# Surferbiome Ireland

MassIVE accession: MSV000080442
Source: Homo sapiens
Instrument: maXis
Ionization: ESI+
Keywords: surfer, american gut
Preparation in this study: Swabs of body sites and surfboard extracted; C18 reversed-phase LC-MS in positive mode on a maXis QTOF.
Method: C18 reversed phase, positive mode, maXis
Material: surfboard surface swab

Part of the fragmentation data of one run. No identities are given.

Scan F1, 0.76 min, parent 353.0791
353.082:100 351.213:18 347.190:13 233.920:12 330.886:11 329.975:11 163.073:11 189.115:11 217.846:10 290.918:10

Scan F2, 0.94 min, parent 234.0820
234.081:100 157.083:60 199.134:31 147.063:30 199.107:27 139.073:24 167.008:24 167.183:23 223.953:23 117.037:21

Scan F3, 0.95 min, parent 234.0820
234.082:100 199.170:27 167.080:26 131.071:25 199.095:25 143.103:25 155.073:25 118.136:24 197.008:23 228.752:23

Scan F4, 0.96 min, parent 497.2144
337.104:100 365.135:17 338.105:16 185.080:10 437.310:8 290.304:8 183.784:7 181.048:7 228.097:7 133.051:7

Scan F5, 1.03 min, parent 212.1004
149.060:100 105.034:34 150.063:18 149.083:11 195.123:10 112.934:5 167.105:5 172.123:5 175.133:5 151.043:5

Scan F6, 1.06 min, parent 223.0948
223.096:100 156.958:34 136.070:31 161.064:31 135.965:30 164.123:28 146.057:27 202.090:27 136.123:26 207.142:26

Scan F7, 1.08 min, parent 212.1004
149.060:100 105.033:44 150.064:15 125.059:7 195.125:7 150.087:6 116.069:6 153.061:5 99.091:5 170.095:5

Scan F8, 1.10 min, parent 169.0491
169.048:100 109.103:51 151.074:45 148.026:40 109.066:38 141.096:34 153.048:32 109.031:29 141.063:27 150.126:25

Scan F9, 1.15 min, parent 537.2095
337.105:100 225.110:20 365.132:16 386.932:15 427.099:14 161.059:13 311.076:13 474.097:12 293.129:12 399.017:12

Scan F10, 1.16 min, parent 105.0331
105.034:100 105.068:40 104.107:32 105.002:29 104.072:20

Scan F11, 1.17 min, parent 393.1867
233.078:100 261.110:18 234.080:17 377.329:13 115.114:12 391.205:12 242.135:12 335.126:12 183.057:11 128.077:10

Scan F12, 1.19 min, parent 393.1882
233.078:100 183.095:20 234.082:18 337.107:14 155.103:13 181.081:13 341.032:12 334.162:12 223.100:12 297.142:11

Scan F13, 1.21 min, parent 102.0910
84.958:100 95.925:85 88.023:76 97.009:76 79.016:73 87.080:56 98.110:13

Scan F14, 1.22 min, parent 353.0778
351.217:100 183.105:71 149.058:53 281.085:52 245.098:51 179.074:46 130.089:42 285.169:37 211.026:35 194.025:34

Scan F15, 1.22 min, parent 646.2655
149.058:100 315.123:39 337.103:37 332.152:37 150.062:35 487.043:24 316.123:20 453.071:19 468.169:19 333.216:18

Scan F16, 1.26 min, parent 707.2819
365.136:100 366.142:36 247.891:28 260.049:27 384.975:23 409.058:22 547.211:20 376.928:17 507.038:17 576.110:17

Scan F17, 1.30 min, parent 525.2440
365.136:100 337.104:39 366.135:25 338.107:20 241.097:19 367.140:17 265.102:17 352.141:16 314.070:15 224.992:15

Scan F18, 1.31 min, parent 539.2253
337.103:100 225.110:48 338.106:29 379.103:17 243.058:16 392.094:15 223.097:14 395.961:14 225.150:12 150.065:12

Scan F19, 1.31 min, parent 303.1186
137.059:100 138.061:50 233.181:35 88.012:33 144.108:32 173.055:31 252.103:31 280.992:31 263.079:30 285.273:29

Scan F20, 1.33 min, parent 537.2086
337.107:100 225.105:35 375.028:20 336.127:20 338.105:19 384.943:19 223.040:18 291.060:18 365.151:18 435.092:18

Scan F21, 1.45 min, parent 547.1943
337.106:100 338.108:20 233.083:17 235.082:5 234.081:5 336.944:4 365.132:4 335.104:4 406.697:4

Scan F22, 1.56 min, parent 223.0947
223.091:100 163.106:32 165.127:32 179.110:29 171.011:28 204.104:27 105.074:27 165.056:27 105.033:26 135.081:26

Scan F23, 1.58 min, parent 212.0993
149.060:100 105.034:33 150.062:10 149.095:7 149.086:7 157.132:5 89.061:4 153.126:4 168.145:4

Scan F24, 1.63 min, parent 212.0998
149.060:100 105.034:38 150.064:11 123.048:9 137.094:6 135.083:5 195.100:5 170.097:5 195.125:5 93.098:4

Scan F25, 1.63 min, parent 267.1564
267.155:100 163.991:36 231.122:36 249.141:32 86.094:31 199.005:31 223.001:31 239.125:30 229.041:30 225.111:28

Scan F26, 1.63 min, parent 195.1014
195.099:100 136.072:74 181.053:49 164.003:44 169.098:44 170.976:44 163.002:44 176.115:43 183.011:40 89.057:39

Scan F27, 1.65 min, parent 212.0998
149.060:100 105.033:41 150.062:23 106.037:11 194.940:5 162.072:5 99.113:5 139.105:5 141.065:5 177.050:5

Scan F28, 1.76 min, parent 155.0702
97.066:100 96.056:98 95.050:93 86.098:89 137.058:89 100.055:79 119.100:75 137.097:75 95.083:68 111.047:62

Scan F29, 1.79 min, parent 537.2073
337.106:100 338.108:28 225.108:12 337.163:8 287.082:7 297.126:7 190.108:7 155.108:7 293.115:7 296.967:7

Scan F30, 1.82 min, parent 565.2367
365.136:100 251.134:35 337.108:29 401.048:22 339.102:19 356.053:17 225.109:16 324.835:16 281.977:16 353.115:16

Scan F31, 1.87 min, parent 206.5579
105.033:100 187.095:83 108.090:62 149.982:50 155.104:50 173.079:48 134.057:46 123.082:45 205.034:45 169.088:44

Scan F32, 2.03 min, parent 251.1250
251.124:100 138.101:14 158.061:13 167.072:12 175.109:12 215.170:12 121.027:11 191.030:11 143.107:11 174.000:11

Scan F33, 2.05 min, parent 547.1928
337.103:100 338.104:25 233.075:13 339.110:12 365.133:11 257.079:6 221.053:5 345.101:5 307.106:5 304.131:5

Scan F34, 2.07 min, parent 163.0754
105.034:100 163.078:97 148.048:41 160.077:38 157.020:37 148.089:34 116.003:34 131.078:34 143.996:34 129.089:32

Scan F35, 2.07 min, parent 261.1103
261.113:100 163.076:20 144.068:16 245.143:16 227.105:15 253.057:13 97.064:13 112.076:12 180.017:12 207.141:12

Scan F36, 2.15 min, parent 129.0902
129.090:100 93.070:46 83.089:43 126.027:41 87.080:36 102.053:36 101.062:31 101.086:28 111.081:26 112.046:23

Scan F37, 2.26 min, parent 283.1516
283.152:100 137.057:39 183.100:24 195.068:22 239.151:21 209.076:21 99.044:18 103.074:18 262.053:18 161.079:18

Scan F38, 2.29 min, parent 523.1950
337.105:100 338.112:22 209.076:11 251.126:10 297.131:9 283.151:8 195.097:7 339.108:7 117.056:7 213.116:6

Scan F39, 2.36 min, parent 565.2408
251.126:100 337.106:23 252.129:23 365.134:15 249.113:9 323.144:7 205.122:7 241.134:6 341.148:6 498.707:6

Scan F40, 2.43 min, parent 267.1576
267.157:100 211.098:25 209.077:22 149.058:22 209.113:21 249.150:20 245.091:18 189.121:16 257.121:15 231.133:15

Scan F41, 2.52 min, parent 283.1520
283.151:100 265.140:16 266.146:14 281.131:11 251.098:10 95.053:9 155.106:8 193.088:8 232.047:8 132.101:8

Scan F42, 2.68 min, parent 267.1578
267.155:100 249.111:41 213.114:28 231.126:27 175.095:19 249.135:14 147.114:13 185.119:12 123.081:12 207.097:11

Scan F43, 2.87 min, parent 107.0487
107.048:100 92.061:16

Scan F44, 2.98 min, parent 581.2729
267.157:100 268.161:24 337.105:10

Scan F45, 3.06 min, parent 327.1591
137.058:100 159.081:68 325.160:55 309.170:46 325.204:43 109.065:42 133.065:41 283.214:38 125.097:36 293.212:35

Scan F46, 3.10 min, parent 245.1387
245.140:100 189.116:26 211.132:21 203.154:18 127.076:17 163.119:17 147.077:17 191.107:17 225.192:17 227.159:16

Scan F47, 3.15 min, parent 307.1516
307.153:100 305.137:8 289.138:7 305.092:6 220.108:5 121.097:5 143.069:5 208.085:5 254.244:4 271.129:4

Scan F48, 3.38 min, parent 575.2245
365.136:100 366.140:40 233.079:25 365.194:15 151.077:11 138.063:10 149.058:10 181.045:9 337.101:9 349.168:8

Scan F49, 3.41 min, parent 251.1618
251.163:100 105.070:20 146.069:20 95.049:19 173.055:19 124.083:17 164.118:17 169.088:16 97.105:16 95.084:16

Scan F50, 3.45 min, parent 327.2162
291.193:100 135.076:88 149.098:87 165.054:80 155.104:79 125.097:76 95.084:76 327.214:70 99.045:69 167.102:59

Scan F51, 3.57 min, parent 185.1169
173.073:100 127.093:88 98.103:81 152.112:81 169.103:81 123.116:77 123.076:73 125.064:72 167.109:70 109.105:69

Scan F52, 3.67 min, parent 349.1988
349.198:100 313.161:30 151.099:24 125.099:24 205.119:23 171.100:22 347.185:20 143.074:19 267.163:18 347.144:18

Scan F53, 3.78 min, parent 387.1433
337.109:100 369.132:80 387.139:74 357.124:65 353.242:64 167.072:52 339.117:47 351.119:46 209.112:45 351.214:45

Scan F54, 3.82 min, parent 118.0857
118.086:100 118.126:20 117.102:17 118.061:14

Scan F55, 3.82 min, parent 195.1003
195.101:100 128.999:53 121.064:52 179.093:45 136.121:43 83.081:41 107.080:40 163.035:36 90.062:35 101.094:34

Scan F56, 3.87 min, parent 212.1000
149.060:100 105.033:32 150.064:13 151.065:4

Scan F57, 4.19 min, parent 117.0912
90.862:100 117.093:87

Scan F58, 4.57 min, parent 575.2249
337.105:100 261.110:69 365.137:47 338.108:23 201.129:21 339.111:18 261.148:15 401.213:14 441.208:13 573.300:9

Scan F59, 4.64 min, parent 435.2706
435.271:100 433.229:28 433.182:25 227.129:22 225.111:18 209.124:17 417.245:16 233.079:16 433.269:13 355.258:13

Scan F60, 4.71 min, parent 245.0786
245.080:100 211.134:16 193.124:13 109.068:13 213.078:13 228.174:13 132.845:13 227.168:13 187.116:12 199.167:12

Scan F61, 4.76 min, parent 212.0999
149.060:100 105.033:36 150.063:19 166.056:4

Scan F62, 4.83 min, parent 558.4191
117.094:100 227.129:87 373.183:69 541.391:64 349.197:56 397.223:56 558.420:55 543.276:53 233.077:50 415.232:47

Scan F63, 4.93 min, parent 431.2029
431.204:100 233.081:18 417.125:12 429.181:9 345.135:8 91.055:8 261.102:8 362.141:8 403.098:8 260.130:8

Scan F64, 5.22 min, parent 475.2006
163.076:100 149.022:54 149.062:38 233.079:32 111.081:22 415.185:21 459.284:21 117.089:20 285.173:19 165.094:19

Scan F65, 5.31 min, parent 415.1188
119.059:100 135.050:19 120.062:14 415.120:11 281.076:5 107.061:4

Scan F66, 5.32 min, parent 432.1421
119.059:100 135.050:57 415.118:53 416.120:32 120.061:31 129.026:16 399.149:15 281.076:14 136.048:13 107.061:11

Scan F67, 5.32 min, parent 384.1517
157.087:100 211.047:38 95.064:35 113.070:33 149.027:28 174.110:17 139.082:17 154.806:10 149.066:10 105.050:9

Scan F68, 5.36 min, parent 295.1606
295.161:100 277.152:62 279.167:60 127.082:59 278.159:51 97.042:47 91.033:46 123.091:41 165.096:34 137.065:32

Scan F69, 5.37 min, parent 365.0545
365.054:100 255.006:17 349.162:14 363.100:12 161.093:9 346.283:9 257.040:8 161.027:8 228.082:8 237.130:8

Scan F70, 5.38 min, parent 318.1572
318.158:100 282.152:21 300.154:18 301.155:14 283.154:12 252.153:7 97.056:7 150.998:6 265.135:6 107.035:6

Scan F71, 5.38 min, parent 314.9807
148.993:100 149.996:21 295.093:20 279.106:9 109.050:7 104.986:7 179.065:6 277.094:5 296.095:5 173.040:5

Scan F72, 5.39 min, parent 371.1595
268.143:100 269.145:17 371.163:14 313.010:7 268.178:5 211.109:5 81.033:5 143.043:4 148.995:4 325.050:4

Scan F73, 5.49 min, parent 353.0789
353.080:100 351.114:41 351.205:38 153.099:37 141.093:34 103.078:33 105.035:31 177.116:31 174.160:31 160.079:31

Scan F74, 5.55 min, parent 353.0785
353.079:100 351.209:84 177.050:50 183.097:46 333.204:45 148.091:42 193.118:41 201.147:41 337.243:41 335.162:40

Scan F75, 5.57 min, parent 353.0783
353.077:100 319.222:37 293.083:34 137.098:32 333.214:31 205.153:30 123.118:29 110.065:29 169.124:28 210.065:28

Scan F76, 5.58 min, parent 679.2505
365.137:100 337.105:94 366.138:23 338.106:19 184.072:14 677.442:11 363.220:9 677.405:7 263.236:7 167.108:7

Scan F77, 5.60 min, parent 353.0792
353.077:100 273.775:60 93.068:57 351.220:55 133.099:53 119.050:53 151.123:50 241.072:50 261.227:50 335.220:50

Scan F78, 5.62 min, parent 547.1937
337.105:100 338.108:27 233.079:13 545.311:7

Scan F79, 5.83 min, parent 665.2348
351.120:100 337.105:80 353.077:33 352.123:23 663.434:23 338.106:16 349.243:8 272.224:7 663.339:7 159.137:6

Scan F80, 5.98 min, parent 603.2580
365.136:100 261.110:83 366.139:30 262.112:29 133.087:8 444.337:8 102.067:7 426.321:7 434.279:6 425.343:6

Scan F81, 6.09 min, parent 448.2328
163.076:100 149.058:66 132.102:38 105.034:29 205.099:18 164.079:17 150.068:17 147.075:15 162.992:15 293.218:15

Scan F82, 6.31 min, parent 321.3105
321.311:100 281.306:14 303.297:11 319.291:11 235.225:9 161.165:9 99.137:9 149.098:9 111.144:9 243.018:8

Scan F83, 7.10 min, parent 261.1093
261.111:100 227.131:13 168.168:12 227.176:12 225.142:11 228.127:10 210.157:8 75.976:7 127.134:7 259.122:7

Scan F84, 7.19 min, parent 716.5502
716.547:100 177.109:24 221.142:21 197.222:18 713.559:18 337.108:17 699.527:17 713.465:17 714.553:14 199.111:13

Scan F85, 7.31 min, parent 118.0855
118.085:100 75.400:11

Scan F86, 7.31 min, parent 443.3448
425.339:100 427.320:79 133.104:65 233.079:54 389.166:53 95.086:45 427.346:42 427.353:42 441.337:38 343.301:38

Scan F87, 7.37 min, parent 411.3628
411.360:100 395.361:35 97.105:29 409.348:27 161.139:26 392.348:25 393.360:25 148.050:24 311.223:24 189.170:23

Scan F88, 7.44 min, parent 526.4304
526.432:100 509.402:90 133.085:88 327.200:66 510.404:65 239.147:43 117.091:42 230.141:39 485.325:34 211.127:33

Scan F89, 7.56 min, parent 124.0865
124.087:100 117.925:1

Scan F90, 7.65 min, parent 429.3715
429.371:100 175.111:66 393.349:55 411.355:54 187.147:47 394.353:46 151.074:41 314.274:40 427.352:36 160.114:33

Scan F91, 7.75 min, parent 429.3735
429.368:100 161.132:46 427.367:35 223.159:33 203.155:33 427.273:31 393.355:31 394.363:28 279.235:27 135.117:26

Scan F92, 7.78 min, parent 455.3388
455.337:100 437.339:39 191.112:29 97.071:23 403.288:23 436.798:23 271.156:23 453.332:21 344.229:20 123.112:20

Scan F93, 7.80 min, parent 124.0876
124.087:100 91.085:1

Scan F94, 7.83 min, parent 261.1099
261.109:100 99.046:11 167.106:10 184.099:10 145.014:10 83.069:9 203.060:9 207.143:9 205.076:8 231.121:8

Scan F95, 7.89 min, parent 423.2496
180.990:100 237.050:44 423.246:41 349.173:26 293.114:24 405.342:23 297.227:23 162.980:22 377.353:21 293.150:21

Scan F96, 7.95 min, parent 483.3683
481.350:100 483.364:83 465.371:81 481.248:68 283.171:64 257.194:48 466.377:46 125.138:46 139.108:44 150.067:44

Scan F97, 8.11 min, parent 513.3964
513.398:100 511.392:72 202.163:64 189.169:61 158.081:60 227.130:59 203.181:56 201.167:48 124.088:45 209.113:44

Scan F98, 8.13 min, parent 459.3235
459.322:100 457.317:13 415.360:8 443.365:5 259.241:4 137.129:4 457.391:4 153.092:4 369.349:4 179.988:4

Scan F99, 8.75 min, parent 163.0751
163.078:100 105.033:64 118.041:28 145.951:27 148.087:25 147.051:20 104.045:17

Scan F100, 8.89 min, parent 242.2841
242.287:100 199.827:17 91.964:15 226.127:14 183.065:12 164.110:12 95.082:11 169.085:11 207.137:11 105.031:11
